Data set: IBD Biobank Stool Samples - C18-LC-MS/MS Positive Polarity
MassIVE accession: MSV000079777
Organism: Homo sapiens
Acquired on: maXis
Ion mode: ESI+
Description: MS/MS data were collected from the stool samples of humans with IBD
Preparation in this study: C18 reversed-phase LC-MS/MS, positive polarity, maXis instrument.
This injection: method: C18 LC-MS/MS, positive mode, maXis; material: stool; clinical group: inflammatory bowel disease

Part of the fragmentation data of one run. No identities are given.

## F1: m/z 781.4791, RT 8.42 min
175.129 2
195.117 3
215.156 3
221.130 3
243.184 3
247.143 3
321.224 2
337.217 9
338.220 2
339.232 9
355.226 25
356.228 6
357.242 100
358.244 11
373.235 14
374.237 3
375.249 3

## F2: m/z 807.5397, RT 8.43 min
357.263 10
358.266 5
413.249 100
414.251 38
415.264 99
416.268 28
417.272 6
433.274 13
434.277 5

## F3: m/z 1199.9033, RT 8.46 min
413.278 14
414.280 3
415.294 100
416.299 26
417.299 4
433.305 14
434.306 5
807.599 13
808.601 8
809.605 2

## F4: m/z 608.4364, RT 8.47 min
124.085 16
133.088 13
177.118 9
215.188 13
247.176 8
321.268 8
357.289 100
358.292 27
414.262 9
429.241 23
430.250 8
431.260 33
432.257 8
447.256 32
449.269 37
450.274 13
467.278 10
468.281 8

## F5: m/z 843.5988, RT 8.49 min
241.184 2
253.184 2
255.198 2
287.187 5
357.263 17
358.269 3
379.286 4
395.277 6
397.293 100
398.297 37
399.299 4
413.284 3
415.303 69
416.306 19
417.311 3

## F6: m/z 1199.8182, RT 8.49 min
413.248 9
414.255 3
415.265 100
416.267 31
417.268 6
433.275 16
434.278 5
807.541 16
808.546 9
809.547 3

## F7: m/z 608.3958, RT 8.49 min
102.063 11
133.082 12
162.130 8
187.141 8
249.175 9
275.192 12
339.253 11
355.250 9
357.263 100
358.263 32
395.216 8
429.212 9
431.227 30
432.229 13
447.223 26
449.238 37
450.242 12
467.251 15

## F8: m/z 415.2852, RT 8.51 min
105.061 13
133.090 21
135.106 14
145.090 25
147.104 16
159.104 26
161.117 16
171.104 13
173.117 13
199.131 18
213.147 18
215.161 12
227.160 21
241.174 12
255.188 19
397.278 100
398.281 29
413.233 19

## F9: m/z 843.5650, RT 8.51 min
241.175 2
253.173 3
287.178 3
301.188 2
355.233 4
357.248 17
358.252 4
379.267 3
395.264 4
397.277 100
398.280 32
399.285 6
413.271 6
415.286 58
416.288 20
417.289 4

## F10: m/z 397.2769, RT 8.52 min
107.076 54
121.090 48
133.093 43
135.105 27
145.091 42
147.103 43
155.057 26
157.090 34
159.102 45
161.118 28
175.129 26
185.116 28
213.147 39
215.161 30
241.180 34
289.191 33
357.253 34
397.276 100

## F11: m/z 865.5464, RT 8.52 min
357.250 2
397.276 4
413.230 7
415.287 2
416.288 3
469.329 2
471.268 14
472.274 3
473.284 100
474.287 37
475.289 9

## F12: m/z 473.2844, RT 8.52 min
133.088 6
147.026 4
149.121 5
163.135 5
181.114 5
204.207 4
357.250 4
399.304 4
405.999 4
407.691 5
413.234 5
415.244 10
416.249 6
436.683 4
447.194 5
471.268 23
471.322 8
473.285 100

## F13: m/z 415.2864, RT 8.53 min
109.092 16
133.090 14
145.089 31
147.105 19
157.088 16
159.104 27
173.117 19
199.130 16
201.144 14
213.146 21
227.159 20
241.177 21
254.181 14
255.186 14
397.277 100
398.281 25
413.232 46
413.268 26

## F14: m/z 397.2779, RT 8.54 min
105.061 38
109.092 39
125.083 32
133.089 40
135.106 33
145.089 41
147.102 60
149.118 33
155.054 40
157.088 53
159.103 51
173.115 39
187.133 32
199.131 44
213.145 63
255.185 47
289.193 57
397.279 100

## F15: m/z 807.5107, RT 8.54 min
133.073 2
155.057 3
177.095 2
413.233 100
414.235 33
415.245 51
416.249 9
417.252 2
433.257 8
489.251 2

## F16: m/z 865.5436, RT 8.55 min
357.248 3
413.232 13
414.227 7
415.284 3
416.284 3
435.205 2
471.270 17
472.273 7
473.200 3
473.284 100
474.204 2
474.289 36
475.285 5
491.296 4

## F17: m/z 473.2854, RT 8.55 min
131.108 6
135.070 6
144.054 6
157.091 8
177.106 7
199.132 7
203.172 9
210.097 6
398.285 7
413.234 10
415.246 12
436.198 6
438.189 6
447.208 7
465.211 6
471.270 45
471.331 9
473.285 100

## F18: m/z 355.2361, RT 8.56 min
119.077 72
123.107 52
133.092 75
135.106 71
137.086 57
145.090 57
147.106 92
149.122 100
159.104 59
161.119 58
175.136 60
187.133 58
201.147 60
211.130 56
213.149 51
247.150 57
337.225 61
355.234 84

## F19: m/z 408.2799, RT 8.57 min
130.080 37
143.075 20
148.109 23
175.135 23
199.134 29
215.158 22
229.142 21
241.174 27
245.134 20
247.150 26
285.197 22
319.213 46
320.223 23
337.223 90
355.237 100
356.242 30
357.253 50
373.248 29

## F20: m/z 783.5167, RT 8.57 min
133.075 10
135.106 9
177.098 9
187.130 9
211.132 11
213.144 9
337.224 45
338.232 11
339.239 24
355.235 100
356.238 41
357.251 75
358.252 10
373.244 47
374.248 15
393.229 35
394.236 17
473.285 9

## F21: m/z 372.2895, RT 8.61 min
119.080 23
133.095 22
135.109 17
145.094 22
147.108 20
149.126 15
159.108 21
175.136 17
211.190 16
213.153 19
227.165 17
237.146 21
269.171 14
313.214 26
337.233 36
355.242 24
357.256 17
372.293 100

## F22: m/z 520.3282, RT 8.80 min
100.993 4
104.106 8
124.995 7
133.082 8
144.072 4
147.110 5
149.128 5
166.056 4
166.075 4
184.068 100
185.071 11
186.071 6
196.082 4
258.103 9
502.323 5
517.379 4
518.340 7
520.325 13

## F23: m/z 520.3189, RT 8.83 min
102.063 4
104.102 18
105.106 5
124.995 9
126.003 2
133.082 4
166.057 2
177.101 4
184.066 100
185.069 4
186.067 3
258.100 3
337.257 5
338.261 4
444.236 3
502.305 4
503.312 4
520.317 10

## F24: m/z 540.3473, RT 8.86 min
119.081 10
120.076 45
142.932 10
166.080 100
167.083 18
185.129 12
199.139 12
205.145 10
211.140 9
213.156 11
229.150 14
248.120 9
297.212 11
321.245 30
339.255 41
340.256 11
504.329 41
505.335 17

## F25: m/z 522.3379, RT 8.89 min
91.964 11
104.102 12
117.085 18
119.092 12
146.037 13
152.052 11
165.083 31
175.051 11
175.117 11
177.107 15
184.066 100
185.069 25
227.162 12
240.111 12
277.084 14
313.217 13
469.252 13
520.312 27

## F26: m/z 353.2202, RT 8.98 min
74.902 7
138.022 7
149.025 7
149.044 8
151.041 7
151.113 8
161.028 7
167.141 8
177.100 8
179.037 100
180.041 14
197.051 10
211.111 7
213.157 7
223.032 8
245.083 9
309.184 7
353.225 7

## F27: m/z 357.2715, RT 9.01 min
95.090 9
119.928 12
121.070 11
159.115 9
165.121 9
167.032 10
175.170 11
179.031 100
184.996 11
215.174 14
224.999 10
227.049 10
263.099 12
296.096 9
301.128 9
321.243 16
337.196 9
345.810 9

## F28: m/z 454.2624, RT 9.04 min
105.062 14
165.079 11
166.073 7
173.012 11
173.123 8
175.134 7
191.132 6
195.072 6
239.216 8
257.217 9
282.255 20
296.106 7
313.253 100
313.302 9
314.259 23
315.261 8
322.228 6
371.159 7

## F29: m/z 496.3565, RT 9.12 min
104.111 26
125.004 11
166.071 4
184.080 100
185.081 8
186.082 4
199.042 2
258.117 4
313.283 7
321.120 2
419.271 2
478.344 6
496.359 16

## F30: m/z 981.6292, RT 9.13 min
155.075 6
343.174 4
548.357 23
549.362 9
550.361 4
566.369 42
567.376 24
568.372 7
569.387 4
591.335 8
592.335 4
673.441 5
691.455 100
691.546 4
692.460 55
692.549 3
693.457 15
856.525 5

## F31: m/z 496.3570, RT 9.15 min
98.983 2
104.110 26
125.004 7
159.119 3
163.018 2
166.068 4
184.080 100
185.083 12
186.081 2
258.115 3
313.280 8
479.341 3
496.359 18

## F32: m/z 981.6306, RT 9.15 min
155.074 9
191.103 4
205.114 4
343.185 4
548.355 23
549.361 7
550.369 3
566.368 40
567.373 14
568.372 3
591.339 11
673.443 12
674.450 4
691.455 100
692.457 39
693.459 10
856.528 5
857.541 4

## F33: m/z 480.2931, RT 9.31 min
109.100 20
136.081 14
155.009 14
165.009 17
165.084 63
184.066 20
201.161 14
216.111 21
285.238 14
295.237 16
299.190 13
308.279 22
309.289 23
339.280 100
340.281 47
341.222 18
442.398 13
455.271 13

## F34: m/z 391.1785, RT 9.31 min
121.098 4
137.021 5
183.071 7
207.079 4
211.063 3
239.062 22
240.062 5
255.055 14
267.056 100
268.059 21
279.053 6
281.073 3
293.071 5
295.099 3
321.102 3
323.114 4
335.114 3
391.177 6

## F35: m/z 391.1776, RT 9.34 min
133.095 3
137.019 12
183.070 3
211.069 5
224.037 3
239.061 23
240.067 4
241.068 3
255.057 12
256.059 3
267.057 100
268.059 17
269.063 5
281.070 3
293.069 5
309.102 2
321.102 4
391.175 5

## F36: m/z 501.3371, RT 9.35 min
129.064 10
131.058 9
137.057 7
171.109 10
233.064 7
251.145 7
284.138 8
309.153 8
339.217 8
388.404 9
459.231 9
466.258 47
467.267 16
469.754 10
484.265 14
485.267 9
499.360 15
501.340 100

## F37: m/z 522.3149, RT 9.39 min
104.099 22
105.101 3
124.989 8
165.075 3
184.059 100
185.060 6
339.261 4
340.270 2
504.306 5
505.304 3
522.314 16

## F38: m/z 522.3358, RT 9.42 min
104.102 24
105.107 2
124.996 6
184.066 100
185.069 8
186.073 2
199.026 2
258.097 2
339.276 6
504.322 7
522.336 12

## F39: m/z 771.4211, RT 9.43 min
124.070 10
133.082 14
147.038 6
175.077 6
188.094 6
196.078 6
232.117 6
235.076 6
250.815 6
279.206 7
410.681 7
411.987 6
447.196 6
473.148 8
515.281 6
609.728 6
713.415 7
771.420 100

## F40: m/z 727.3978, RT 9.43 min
104.120 4
113.060 4
131.120 4
143.059 5
144.071 9
146.085 4
155.089 4
177.101 11
188.095 4
190.112 8
279.804 6
293.191 12
338.147 4
345.179 5
497.198 4
689.513 5
701.362 5
727.397 100

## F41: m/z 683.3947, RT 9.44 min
102.065 4
117.093 3
124.079 7
133.085 5
144.078 7
166.087 7
177.108 5
188.100 7
221.143 5
234.197 4
283.170 3
309.052 4
354.168 3
375.198 5
479.238 5
625.388 5
626.380 3
683.396 100

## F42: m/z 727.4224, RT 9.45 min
124.080 6
133.091 7
137.063 6
171.082 6
177.112 13
210.115 8
218.112 6
234.064 7
275.171 6
293.211 8
322.277 9
337.208 6
339.157 6
362.183 8
436.220 6
582.365 7
669.428 6
727.420 100

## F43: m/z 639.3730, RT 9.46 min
124.075 8
133.084 13
144.077 11
146.098 8
166.089 7
168.107 3
175.099 5
177.113 5
188.099 5
207.079 3
209.098 3
232.126 3
243.116 3
343.218 3
461.672 3
481.253 4
581.363 6
639.370 100

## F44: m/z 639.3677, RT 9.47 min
102.070 4
124.077 7
133.085 15
144.077 6
166.087 6
177.109 4
188.101 4
221.132 5
262.131 4
369.249 4
425.233 4
437.229 4
481.247 4
492.323 4
508.322 4
525.281 4
581.355 6
639.368 100

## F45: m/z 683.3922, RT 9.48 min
102.065 8
133.082 10
144.076 11
145.016 7
147.035 6
166.084 10
177.109 11
190.124 6
207.113 6
211.120 7
236.087 7
427.125 5
431.243 5
464.221 5
480.110 6
510.350 6
680.405 8
683.393 100

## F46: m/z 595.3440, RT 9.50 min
124.082 10
133.088 13
144.077 11
146.096 8
166.087 13
177.111 9
178.116 9
188.100 7
251.072 9
277.098 8
308.126 6
309.132 7
345.166 7
361.176 7
393.227 11
525.280 8
593.268 13
595.341 100

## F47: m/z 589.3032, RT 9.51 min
102.068 18
103.041 13
124.076 12
133.086 25
177.110 25
180.101 52
181.111 11
188.097 19
232.132 12
277.100 13
277.212 18
299.137 100
300.144 15
301.148 25
302.164 12
303.171 24
343.162 26
464.215 20

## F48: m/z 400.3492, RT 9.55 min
83.889 9
129.076 9
135.118 19
144.104 26
154.967 9
178.045 9
187.150 12
203.178 9
231.098 10
239.234 9
243.205 9
281.168 9
307.666 10
326.997 10
341.275 21
342.271 11
398.354 12
400.348 100

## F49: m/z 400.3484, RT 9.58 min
95.045 11
109.065 14
121.100 21
133.972 12
136.123 11
141.069 12
144.108 25
162.117 12
185.130 11
189.166 12
236.248 13
239.236 16
257.262 12
335.077 11
339.222 12
341.271 34
342.280 13
400.349 100

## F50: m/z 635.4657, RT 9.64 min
102.069 5
133.087 8
166.088 5
177.115 12
210.116 5
225.085 5
243.092 9
261.103 10
319.200 17
337.211 66
338.211 20
354.194 6
355.221 100
356.223 27
357.224 5
373.235 7
374.239 6
635.457 10

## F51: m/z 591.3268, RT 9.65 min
124.079 4
177.114 3
180.105 51
181.110 4
273.163 3
293.212 7
294.209 2
299.144 10
300.148 3
301.158 100
302.162 24
303.174 17
304.171 2
321.247 5
466.242 9
467.242 6

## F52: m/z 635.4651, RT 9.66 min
102.070 7
133.088 7
144.076 8
166.090 7
225.086 7
243.092 9
259.068 6
261.105 8
319.195 16
337.210 81
338.213 24
339.214 7
353.179 9
355.219 100
356.227 30
357.225 9
373.225 11
635.464 8

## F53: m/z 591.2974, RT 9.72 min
124.070 3
180.095 38
181.099 4
273.151 3
299.128 4
301.144 100
302.146 20
303.159 23
304.161 4
466.218 11
467.223 3

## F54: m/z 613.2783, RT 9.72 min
102.064 6
133.080 6
146.053 7
177.106 6
188.060 7
202.076 81
203.077 14
281.154 9
311.124 11
313.140 100
314.145 19
315.148 5
323.122 6
325.141 57
326.142 10
327.141 4
488.199 6
613.278 27

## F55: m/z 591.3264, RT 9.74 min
124.077 3
180.104 42
181.107 5
273.163 2
299.142 4
301.159 100
302.161 21
303.174 22
304.178 3
466.241 9
467.242 4

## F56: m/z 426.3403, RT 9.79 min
91.053 10
139.112 9
149.124 10
150.091 12
153.090 11
162.863 11
163.145 11
165.080 14
165.159 13
185.147 10
199.149 10
255.153 12
271.137 9
319.192 16
328.356 10
349.252 10
411.298 9
426.343 100

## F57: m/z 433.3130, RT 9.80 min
105.064 13
121.094 11
145.095 12
147.111 38
159.111 18
161.126 29
173.126 34
253.187 21
254.191 15
255.200 66
256.204 14
271.194 75
272.201 23
273.211 100
274.214 16
357.272 15
415.308 15
433.318 14

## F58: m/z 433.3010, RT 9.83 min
121.089 10
147.106 31
148.113 11
159.101 10
161.123 16
162.123 11
173.119 16
185.113 10
197.118 10
253.177 35
254.179 17
255.190 32
271.187 100
272.190 14
273.202 61
274.210 16
289.197 15
416.301 16

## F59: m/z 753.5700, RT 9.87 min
135.111 10
149.126 16
163.140 10
169.114 5
177.156 8
181.113 6
195.129 12
209.145 6
223.159 7
235.159 5
245.215 6
249.174 10
263.189 8
323.258 11
341.268 20
342.272 6
359.278 100
360.281 30

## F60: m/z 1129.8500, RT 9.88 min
149.125 3
163.141 3
169.114 2
177.156 3
191.171 2
195.129 3
209.144 3
223.159 3
245.215 2
249.174 2
263.189 3
323.259 4
341.269 13
342.271 3
359.280 100
360.282 22
361.285 3
